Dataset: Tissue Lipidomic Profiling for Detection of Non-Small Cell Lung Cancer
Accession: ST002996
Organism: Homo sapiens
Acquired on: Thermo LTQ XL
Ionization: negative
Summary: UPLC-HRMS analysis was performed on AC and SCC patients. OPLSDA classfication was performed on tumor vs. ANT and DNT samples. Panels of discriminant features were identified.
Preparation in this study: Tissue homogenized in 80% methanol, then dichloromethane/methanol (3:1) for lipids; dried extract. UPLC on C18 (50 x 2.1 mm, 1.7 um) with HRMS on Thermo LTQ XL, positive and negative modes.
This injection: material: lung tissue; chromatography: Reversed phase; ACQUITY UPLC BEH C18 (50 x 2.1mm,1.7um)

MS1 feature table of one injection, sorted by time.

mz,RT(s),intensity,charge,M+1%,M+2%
231.9989,507,6.1e4,-,-,-
115.0384,507,4.7e4,-,-,-
218.0096,507,4.3e4,-,-,-
149.9752,507,4.1e4,-,-,-
152.0338,507,3.8e4,-,-,-
867.6297,508,2.1e5,1,31,-
712.5270,508,8.1e4,-,-,-
766.5977,508,7.6e4,-,-,-
227.0199,508,6.1e4,-,-,-
201.1120,508,5.2e4,-,-,-
215.0197,508,4.9e4,-,-,-
231.0151,508,3.8e4,-,-,-
778.6169,509,2.1e5,-,-,-
766.4451,509,6.1e4,-,-,-
236.1043,509,5.2e4,-,-,-
133.9980,510,5.6e5,-,-,-
864.6047,510,1.4e5,-,-,-
141.0191,510,9.3e4,-,-,-
191.6359,510,7.7e4,-,-,-
204.9991,510,7.5e4,-,-,-
269.2115,510,7.2e4,-,-,-
755.5432,510,5.6e4,-,-,-
225.0605,510,5.1e4,-,-,-
191.8867,510,4.9e4,-,-,-
776.6068,512,1.4e5,-,-,-
222.0146,512,9.9e4,-,-,-
176.9928,512,8.7e4,-,-,-
775.6242,512,6.3e4,-,-,-
170.0094,512,4.4e4,-,-,-
597.5280,513,2.3e5,1,45,-
775.4746,513,1.2e5,-,-,-
628.5508,513,9.9e4,-,-,-
248.9725,513,5.7e4,-,-,-
763.5315,514,3.8e5,-,-,-
224.0203,514,1.2e5,-,-,-
867.5786,514,9.4e4,-,-,-
171.1013,514,5.6e4,-,-,-
131.0697,515,4.4e4,-,-,-
596.5249,516,4.9e5,-,-,-
185.0806,516,4.8e4,-,-,-
719.5325,517,2.3e5,-,-,-
766.4784,517,1.2e5,-,-,-
160.0138,517,9.0e4,-,-,-
208.0253,517,7.7e4,-,-,-
303.2322,517,7.6e4,-,-,-
904.5124,517,6.9e4,-,-,-
169.9982,518,7.9e4,-,-,-
573.4837,518,5.6e4,-,-,-
889.5794,520,5.7e5,1,54,-
203.0198,520,1.5e5,-,-,-
234.0145,520,4.9e4,-,-,-
574.4770,520,4.6e4,-,-,-
858.6120,521,6.4e5,-,-,-
789.4704,521,2.1e5,-,-,-
772.5184,521,8.6e4,-,-,-
126.9034,521,6.3e4,-,-,-
796.5490,521,6.2e4,-,-,-
209.0091,521,5.0e4,-,-,-
824.5471,521,4.9e4,-,-,-
745.5011,522,9.4e4,-,-,-
113.0227,522,5.5e4,-,-,-
574.4965,522,4.7e4,-,-,-
143.0698,522,4.2e4,-,-,-
801.5635,523,4.7e5,-,-,-
129.0541,523,7.9e4,-,-,-
738.5054,523,7.8e4,-,-,-
271.2271,523,5.9e4,-,-,-
749.5728,523,5.4e4,-,-,-
121.0027,524,5.1e5,-,-,-
150.9964,524,1.9e5,-,-,-
197.3881,524,1.1e5,-,-,-
132.0187,524,9.1e4,-,-,-
796.5854,524,7.6e4,-,-,-
787.5657,524,5.9e4,-,-,-
193.8884,524,5.5e4,-,-,-
228.0152,524,5.0e4,-,-,-
859.6151,525,1.5e5,-,-,-
179.0084,525,1.1e5,-,-,-
213.9882,525,6.0e4,-,-,-
184.0139,525,5.9e4,-,-,-
600.5013,525,5.9e4,-,-,-
133.9980,527,5.4e5,-,-,-
788.4262,527,1.3e5,-,-,-
138.0181,527,9.7e4,-,-,-
788.6842,527,6.3e4,-,-,-
754.5446,527,6.0e4,-,-,-
788.4682,528,5.1e5,-,-,-
788.4472,528,2.3e5,1,51,-
701.5097,528,1.5e5,-,-,-
177.0040,528,8.1e4,-,-,-
185.0806,528,4.7e4,-,-,-
911.5634,529,1.1e5,-,-,-
703.5165,529,6.0e4,-,-,-
197.1374,530,2.3e5,-,-,-
891.5863,530,1.2e5,-,-,-
139.0055,530,9.8e4,-,-,-
758.5316,530,7.9e4,-,-,-
157.0491,530,5.0e4,-,-,-
138.0083,531,4.6e4,-,-,-
712.5269,532,2.4e5,-,-,-
759.5175,532,2.0e5,-,-,-
788.6629,532,8.4e4,-,-,-
283.2635,532,8.2e4,-,-,-
215.0197,532,5.9e4,-,-,-
265.1473,532,5.5e4,-,-,-
789.6106,533,1.9e5,-,-,-
793.5523,533,1.5e5,-,-,-
106.0030,533,1.3e5,-,-,-
788.6428,533,1.3e5,-,-,-
702.5130,533,9.5e4,-,-,-
798.5333,533,8.2e4,-,-,-
904.5127,533,8.0e4,-,-,-
233.1537,533,7.3e4,-,-,-
159.0015,533,5.5e4,-,-,-
148.9977,535,4.5e5,-,-,-
775.6023,535,2.5e5,-,-,-
147.0014,535,8.7e4,-,-,-
151.9974,535,7.9e4,-,-,-
188.0200,535,6.7e4,-,-,-
787.9393,535,5.6e4,-,-,-
855.6569,535,5.2e4,-,-,-
802.6124,535,4.1e4,-,-,-
187.6370,535,3.9e4,-,-,-
713.5316,536,1.4e5,-,-,-
817.5695,536,1.2e5,-,-,-
750.4730,536,8.2e4,-,-,-
182.0176,536,7.6e4,-,-,-
704.5595,536,5.1e4,-,-,-
899.6003,537,1.4e5,1,62,-
730.5741,537,6.8e4,-,-,-
234.0146,537,5.6e4,-,-,-
185.6358,537,5.3e4,-,-,-
742.4694,538,9.5e4,-,-,-
883.5322,538,7.3e4,-,-,-
227.0199,538,7.0e4,-,-,-
609.5281,538,6.4e4,-,-,-
103.4080,538,5.2e4,-,-,-
816.5668,539,4.7e5,-,-,-
192.0218,539,7.0e4,-,-,-
191.1065,539,6.7e4,-,-,-
842.5819,540,1.1e5,-,-,-
144.0187,540,9.3e4,-,-,-
185.0806,540,6.1e4,-,-,-
184.0138,540,5.0e4,-,-,-
912.5979,541,8.0e4,-,-,-
169.9982,541,7.2e4,-,-,-
103.5179,541,4.0e4,-,-,-
873.6695,543,2.7e5,1,46,-
194.0094,543,6.1e4,-,-,-
255.2321,543,4.9e4,-,-,-
796.5473,543,4.2e4,-,-,-
103.5194,543,3.5e4,-,-,-
814.5958,544,3.9e5,1,47,-
136.9977,544,2.2e5,-,-,-
136.0137,544,1.4e5,-,-,-
119.0064,544,9.9e4,-,-,-
204.0039,544,9.3e4,-,-,-
764.5241,544,6.6e4,-,-,-
146.0344,544,5.4e4,-,-,-
103.4064,544,5.2e4,-,-,-
204.9880,544,5.1e4,-,-,-
248.9724,544,4.4e4,-,-,-
157.0857,544,4.0e4,-,-,-
144.0652,544,3.5e4,-,-,-
140.0238,545,5.2e4,-,-,-
167.0085,545,4.0e4,-,-,-
651.5010,545,3.7e4,-,-,-
207.9988,546,1.3e5,-,-,-
749.5757,546,7.5e4,-,-,-
122.0061,546,5.4e4,-,-,-
121.0391,546,4.4e4,-,-,-
127.9973,546,3.2e4,-,-,-
789.4852,547,1.0e5,-,-,-
161.9931,547,7.3e4,-,-,-
859.5355,547,4.5e4,-,-,-
313.2379,547,4.4e4,-,-,-
186.1123,547,3.0e4,-,-,-
782.5689,548,1.6e5,1,73,-
128.0337,548,1.4e5,-,-,-
173.9931,548,7.1e4,-,-,-
159.0298,548,6.3e4,-,-,-
150.9900,548,6.1e4,-,-,-
784.9571,548,4.9e4,-,-,-
157.0141,548,4.2e4,-,-,-
155.0346,548,3.1e4,-,-,-
133.9980,550,6.0e5,-,-,-
843.6228,550,1.0e5,-,-,-
730.5749,550,7.3e4,-,-,-
187.0248,550,5.5e4,-,-,-
855.6574,550,5.0e4,-,-,-
132.0288,550,4.3e4,-,-,-
151.0134,551,7.4e4,-,-,-
228.0154,551,5.4e4,-,-,-
176.9608,552,4.6e4,-,-,-
232.9308,552,4.1e4,-,-,-
163.0246,552,3.1e4,-,-,-
844.6055,553,1.8e5,1,51,-
893.6469,553,7.2e4,-,-,-
666.0579,553,5.9e4,-,-,-
799.5466,553,5.0e4,-,-,-
135.0014,553,4.5e4,-,-,-
834.5978,553,4.4e4,-,-,-
235.9251,553,4.0e4,-,-,-
204.9559,554,6.3e4,-,-,-
785.4591,554,5.0e4,-,-,-
109.9980,554,4.2e4,-,-,-
188.9929,554,2.9e4,-,-,-
134.8931,554,2.7e4,-,-,-
686.5719,554,2.6e4,-,-,-
161.0090,555,1.1e5,-,-,-
594.5454,555,7.4e4,-,-,-
173.1169,555,3.9e4,-,-,-
215.1277,555,3.7e4,-,-,-
532.9238,555,2.6e4,-,-,-
243.0151,555,2.5e4,-,-,-
892.6422,556,1.1e5,-,-,-
123.9004,556,6.3e4,-,-,-
609.5284,556,6.3e4,-,-,-
673.4810,556,5.2e4,-,-,-
145.0855,556,4.2e4,-,-,-
728.5221,556,2.8e4,-,-,-
171.0649,558,5.1e4,-,-,-
130.0395,558,4.1e4,-,-,-
197.0091,558,4.1e4,-,-,-
231.0150,558,3.5e4,-,-,-
112.0024,558,3.2e4,-,-,-
857.5176,558,3.2e4,-,-,-
161.0091,559,1.1e5,-,-,-
824.5449,559,4.0e4,-,-,-
134.0456,559,3.2e4,-,-,-
595.5489,559,2.9e4,-,-,-
101.0227,559,2.8e4,-,-,-
884.6276,560,1.9e5,1,30,-
871.6541,560,8.8e4,1,61,-
795.5685,560,6.0e4,-,-,-
173.0081,560,5.2e4,-,-,-
730.5725,560,4.3e4,-,-,-
109.0391,560,3.3e4,-,-,-
149.9753,560,2.5e4,-,-,-
121.0027,561,4.4e5,-,-,-
152.9925,561,1.9e5,-,-,-
505.3316,561,6.1e4,-,-,-
738.5067,561,5.9e4,-,-,-
853.5778,561,5.8e4,-,-,-
167.0347,561,3.4e4,-,-,-
166.0141,561,3.1e4,-,-,-
184.0251,561,3.0e4,-,-,-
179.0702,561,2.6e4,-,-,-
157.0855,562,3.9e4,-,-,-
574.4964,562,3.7e4,-,-,-
536.5035,562,3.7e4,-,-,-
600.5004,562,3.5e4,-,-,-
186.1123,562,3.2e4,-,-,-
240.9994,562,2.7e4,-,-,-
883.6249,563,5.7e5,-,-,-
161.0442,563,6.4e4,-,-,-
908.6382,563,5.2e4,-,-,-
127.0748,563,3.8e4,-,-,-
647.4641,563,3.6e4,-,-,-
201.1120,563,3.4e4,-,-,-
189.0070,563,3.3e4,-,-,-
873.5974,563,2.9e4,-,-,-
150.9901,563,2.7e4,-,-,-
188.0089,565,1.1e5,-,-,-
423.3263,565,5.3e4,-,-,-
285.2065,565,2.8e4,-,-,-
158.0345,566,4.4e4,-,-,-
230.0308,566,4.2e4,-,-,-
599.5436,566,4.2e4,-,-,-
661.5561,567,6.0e4,-,-,-
170.0095,567,4.8e4,-,-,-
125.0228,567,3.7e4,-,-,-
147.0184,567,3.5e4,-,-,-
127.0133,567,2.9e4,-,-,-
204.9991,567,2.9e4,-,-,-
793.5544,568,5.8e5,-,-,-
201.9882,568,5.6e4,-,-,-
163.0387,568,4.2e4,-,-,-
715.5097,569,4.6e4,-,-,-
367.2634,570,1.0e5,-,-,-
225.0605,570,5.0e4,-,-,-
131.0698,570,4.8e4,-,-,-
750.4733,572,3.5e5,-,-,-
818.5315,572,2.1e5,-,-,-
598.5400,572,1.1e5,-,-,-
111.0071,572,6.4e4,-,-,-
843.5567,572,5.7e4,-,-,-
232.9306,572,5.0e4,-,-,-
162.9811,572,4.6e4,-,-,-
152.0338,572,3.7e4,-,-,-
750.6149,573,3.7e5,1,41,-
750.6007,573,2.7e5,-,-,-
187.6372,573,1.6e5,-,-,-
824.5792,573,1.3e5,-,-,-
750.6349,573,1.3e5,-,-,-
152.0086,573,4.7e4,-,-,-
144.0651,573,3.6e4,-,-,-
700.5796,574,7.7e4,-,-,-
819.5343,575,9.9e4,-,-,-
775.6014,575,8.0e4,-,-,-
171.0186,575,6.8e4,-,-,-
580.4936,575,5.3e4,-,-,-
103.0384,575,2.6e4,-,-,-
231.9306,576,4.3e5,-,-,-
187.9405,576,2.4e5,-,-,-
751.4758,576,1.5e5,-,-,-
877.5795,576,8.7e4,-,-,-
187.8879,576,8.1e4,-,-,-
850.4696,576,6.6e4,-,-,-
739.5465,576,5.2e4,-,-,-
235.9252,576,4.0e4,-,-,-
175.3839,576,3.2e4,-,-,-
771.5643,577,1.5e5,-,-,-
915.5924,577,1.3e5,-,-,-
842.5524,577,9.2e4,-,-,-
891.6794,577,8.9e4,-,-,-
175.1331,577,7.3e4,-,-,-
141.0191,577,7.2e4,-,-,-
822.5637,577,5.7e4,-,-,-
180.0040,577,4.6e4,-,-,-
263.1644,577,4.2e4,-,-,-
730.5374,578,6.3e5,1,44,-
848.6168,578,1.6e5,1,53,-
756.5523,578,1.3e5,-,-,-
158.0808,578,6.7e4,-,-,-
281.2479,578,6.0e4,-,-,-
138.0081,578,3.7e4,-,-,-
112.0024,578,3.5e4,-,-,-
878.5881,580,6.8e4,-,-,-
163.0023,580,6.4e4,-,-,-
796.9576,580,6.0e4,2,88,-
127.0133,580,3.7e4,-,-,-
777.4569,581,1.3e5,-,-,-
916.6004,581,8.4e4,-,-,-
829.5985,581,8.1e4,-,-,-
896.5998,581,8.0e4,-,-,-
800.5462,581,7.7e4,-,-,-
958.5175,581,6.6e4,-,-,-
191.1065,581,6.2e4,-,-,-
789.4722,581,4.2e4,-,-,-
204.9991,581,2.9e4,-,-,-
849.5848,582,1.0e5,-,-,-
1124.7319,582,4.6e4,-,-,-
221.1536,582,3.7e4,-,-,-
761.5345,583,2.1e5,-,-,-
904.6176,583,1.1e5,1,46,-
788.4826,583,8.1e4,-,-,-
169.9983,583,6.5e4,-,-,-
144.0439,583,6.5e4,-,-,-
883.5331,583,5.9e4,-,-,-
218.0097,583,5.2e4,-,-,-
798.6019,583,5.1e4,-,-,-
215.1277,583,4.1e4,-,-,-
368.2664,583,4.0e4,-,-,-
776.4530,584,5.7e5,2,58,-
959.0165,584,6.0e4,-,-,-
741.5259,584,6.0e4,-,-,-
745.5005,584,5.9e4,-,-,-
699.4943,584,5.4e4,-,-,-
170.0094,584,5.2e4,-,-,-
739.5473,584,4.8e4,-,-,-
204.9878,584,4.2e4,-,-,-
941.6115,584,3.3e4,-,-,-
133.0391,584,2.9e4,-,-,-
757.5571,585,7.1e4,-,-,-
869.6437,585,6.7e4,-,-,-
208.0252,585,6.7e4,-,-,-
893.6086,585,6.1e4,-,-,-
255.2322,585,5.8e4,-,-,-
201.1120,585,5.5e4,-,-,-
1177.7621,585,5.2e4,-,-,-
297.2427,585,4.4e4,-,-,-
749.5716,585,3.8e4,-,-,-
612.5471,587,4.3e5,1,22,-
870.5862,587,6.9e4,-,-,-
135.9695,587,5.6e4,-,-,-
152.0087,587,5.4e4,-,-,-
817.5715,587,4.8e4,-,-,-
732.5448,588,1.1e5,-,-,-
746.5693,588,8.9e4,-,-,-
759.5179,588,5.2e4,-,-,-
175.0246,588,3.5e4,-,-,-
564.5347,589,1.1e5,-,-,-
798.5330,589,5.6e4,-,-,-
113.0227,589,5.6e4,-,-,-
600.5119,590,5.3e5,1,42,35
627.5308,590,4.2e5,1,46,13
676.5248,590,1.4e5,1,39,-
763.5371,590,7.5e4,-,-,-
173.9931,590,7.1e4,-,-,-
157.0493,590,5.0e4,-,-,-
131.0697,590,4.7e4,-,-,-
423.3260,590,4.4e4,-,-,-
715.5092,590,3.7e4,-,-,-
815.5972,590,3.2e4,-,-,-
762.9431,591,2.8e5,2,80,-
122.0231,591,9.2e4,-,-,-
1157.2484,591,8.7e4,-,-,-
867.6304,591,7.0e4,-,-,-
230.0309,591,5.5e4,-,-,-
